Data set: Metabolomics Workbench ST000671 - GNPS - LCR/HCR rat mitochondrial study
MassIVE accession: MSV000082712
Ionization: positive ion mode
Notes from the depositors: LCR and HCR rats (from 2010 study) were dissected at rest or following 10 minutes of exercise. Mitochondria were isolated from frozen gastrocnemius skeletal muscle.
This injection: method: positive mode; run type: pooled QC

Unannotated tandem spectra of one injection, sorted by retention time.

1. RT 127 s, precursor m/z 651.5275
184.0745,"5"; 607.3892,"5"; 651.5373,"100"

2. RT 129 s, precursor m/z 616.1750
337.2258,"58"; 557.1506,"100"

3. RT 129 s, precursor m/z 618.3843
88.1218,"17"; 119.0865,"15"; 545.1541,"10"; 618.3934,"100"

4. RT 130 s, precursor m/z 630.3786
100.1105,"2"; 100.1189,"2"; 263.1237,"4"; 263.1420,"1"; 531.2804,"19"; 549.0447,"4"; 628.3902,"2"; 630.3787,"100"

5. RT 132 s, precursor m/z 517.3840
237.1419,"13"; 458.2683,"2"; 517.3819,"100"

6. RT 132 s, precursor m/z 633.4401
573.2722,"2"; 573.3925,"11"; 573.4171,"78"; 616.1804,"3"; 616.1979,"5"; 633.4443,"100"

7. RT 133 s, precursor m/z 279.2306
54.9907,"4"; 98.9759,"100"; 149.0228,"48"; 158.9966,"69"; 159.0325,"89"; 173.0527,"2"; 173.0620,"4"; 201.0434,"6"; 201.0508,"20"; 219.0404,"9"; 219.0555,"25"; 219.0916,"34"

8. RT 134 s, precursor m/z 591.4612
311.2187,"2"; 337.2384,"3"; 574.4399,"17"; 591.4605,"100"

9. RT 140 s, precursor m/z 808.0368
487.2811,"19"; 546.3544,"100"; 808.0349,"43"

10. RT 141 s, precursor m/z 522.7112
104.1077,"13"; 166.0632,"34"; 184.0779,"100"; 445.2729,"55"

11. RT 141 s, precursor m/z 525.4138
86.0977,"6"; 104.1081,"24"; 105.1096,"5"; 125.0003,"8"; 166.0645,"4"; 184.0734,"100"; 185.0764,"25"; 198.0905,"7"; 258.1130,"3"; 341.3059,"3"; 342.3079,"7"; 506.3542,"3"; 507.3639,"58"; 523.7080,"4"

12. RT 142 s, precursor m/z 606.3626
104.1095,"21"; 341.2990,"3"; 546.3494,"17"; 606.3598,"100"

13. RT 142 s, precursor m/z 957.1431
104.1078,"12"; 487.2805,"19"; 524.3706,"2"; 546.3485,"31"; 546.3698,"11"; 815.9901,"13"; 957.1384,"100"

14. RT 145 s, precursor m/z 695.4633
100.1135,"7"; 104.1071,"5"; 203.0079,"4"; 262.0804,"7"; 447.2246,"4"; 524.7994,"3"; 546.3433,"5"; 553.8478,"3"; 554.3362,"100"; 554.8293,"15"; 554.8508,"7"; 562.3182,"7"; 579.5446,"2"; 580.5366,"12"; 580.5746,"2"; 589.1986,"3"; 605.1975,"12"; 635.1788,"8"; 635.2668,"5"; 635.4293,"10"; 635.4527,"11"; 664.2628,"2"; 695.4628,"59"

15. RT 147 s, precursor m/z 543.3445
104.1112,"1"; 162.9524,"2"; 181.0220,"1"; 341.3098,"4"; 395.1733,"3"; 506.3626,"14"; 541.6342,"2"; 543.3464,"100"

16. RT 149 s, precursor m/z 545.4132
227.0874,"3"; 327.2283,"6"; 441.1825,"3"; 479.2023,"7"; 485.1360,"2"; 485.2118,"28"; 486.2667,"1"; 487.2832,"13"; 509.3608,"3"; 545.4167,"100"

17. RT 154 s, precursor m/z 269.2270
69.0741,"6"; 79.0580,"1"; 91.0601,"1"; 93.0746,"6"; 95.0846,"10"; 107.0868,"6"; 119.0868,"17"; 131.0840,"4"; 133.1126,"3"; 143.0885,"2"; 145.1000,"2"; 147.1161,"2"; 156.0981,"2"; 157.0987,"8"; 159.1172,"6"; 173.1319,"1"; 175.1519,"6"; 175.1575,"2"; 177.1666,"4"; 184.1331,"2"; 186.9979,"2"; 189.1662,"4"; 199.1418,"6"; 213.1612,"3"; 269.2255,"100"

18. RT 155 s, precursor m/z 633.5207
59.0632,"8"; 184.0728,"2"; 353.1999,"10"; 355.2143,"6"; 355.2395,"1"; 597.2976,"2"; 633.5178,"100"

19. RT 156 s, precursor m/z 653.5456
59.0651,"10"; 185.0728,"2"; 593.4405,"7"; 653.5471,"100"

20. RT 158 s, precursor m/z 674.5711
100.1131,"13"; 184.0653,"1"; 184.0824,"2"; 527.2935,"1"; 545.3126,"2"; 557.4691,"2"; 614.1708,"11"; 614.4078,"6"; 614.4315,"3"; 616.1768,"2"; 639.4315,"3"; 674.5721,"100"

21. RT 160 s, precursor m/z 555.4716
59.0669,"9"; 538.4272,"7"; 555.4739,"100"

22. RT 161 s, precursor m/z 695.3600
59.0651,"4"; 100.1118,"1"; 579.5284,"27"; 580.5499,"5"; 635.4567,"3"; 695.3583,"100"

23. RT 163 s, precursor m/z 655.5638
59.0622,"13"; 582.2426,"9"; 582.2548,"18"; 638.3086,"28"; 655.5614,"100"

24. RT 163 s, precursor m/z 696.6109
100.1147,"39"; 579.5435,"10"; 636.4521,"100"; 658.4175,"11"

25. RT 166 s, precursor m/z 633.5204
59.0611,"6"; 353.1992,"14"; 597.4234,"5"; 633.5211,"100"

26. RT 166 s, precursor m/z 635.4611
59.0621,"2"; 355.2103,"9"; 635.4594,"100"

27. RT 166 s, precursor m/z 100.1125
53.0400,"5"; 55.0574,"73"; 83.0865,"77"; 100.1141,"100"

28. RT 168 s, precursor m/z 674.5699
59.0625,"3"; 100.1139,"16"; 184.0737,"64"; 575.4586,"11"; 674.5748,"100"

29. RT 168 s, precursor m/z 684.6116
88.1120,"11"; 684.6086,"100"

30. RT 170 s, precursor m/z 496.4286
88.1131,"4"; 104.1105,"12"; 184.0722,"81"; 184.0829,"19"; 283.1755,"13"; 414.2680,"8"; 478.3434,"9"; 479.4030,"51"; 496.4212,"100"

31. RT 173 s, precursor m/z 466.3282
294.3143,"14"; 312.3275,"4"; 361.9215,"5"; 448.2980,"2"; 448.3294,"4"; 466.3267,"100"

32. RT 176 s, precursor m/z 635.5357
59.0643,"5"; 355.1965,"7"; 355.2138,"19"; 635.5339,"100"

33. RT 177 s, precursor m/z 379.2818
98.9748,"14"; 172.9481,"2"; 196.9446,"21"; 214.9545,"100"; 256.9649,"14"; 258.9689,"19"; 280.0988,"12"; 296.9479,"5"; 319.0386,"9"; 379.2859,"98"

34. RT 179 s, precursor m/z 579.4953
561.4967,"20"; 579.4960,"100"

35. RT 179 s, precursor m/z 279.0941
98.9780,"64"; 149.0273,"35"; 158.9964,"100"; 159.0304,"78"; 177.0515,"3"; 201.0504,"25"; 219.0155,"20"; 219.0571,"46"; 219.0910,"64"; 237.0713,"6"; 279.0975,"53"

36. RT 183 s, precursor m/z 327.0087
88.0766,"100"; 98.9830,"27"; 327.0125,"96"

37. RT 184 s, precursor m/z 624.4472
165.0930,"38"; 431.3889,"100"; 564.2275,"3"; 607.4030,"15"; 607.4236,"5"; 607.4437,"5"

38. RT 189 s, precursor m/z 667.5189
309.2111,"25"; 323.2264,"19"; 383.2554,"2"; 607.5000,"28"; 667.5198,"100"

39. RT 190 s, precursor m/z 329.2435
98.9850,"100"; 174.9914,"20"; 176.9929,"29"; 251.0039,"9"; 252.9985,"34"; 311.1924,"13"; 329.2452,"72"

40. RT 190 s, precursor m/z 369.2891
368.2939,"3"; 369.1966,"18"; 369.2714,"11"; 369.2917,"100"
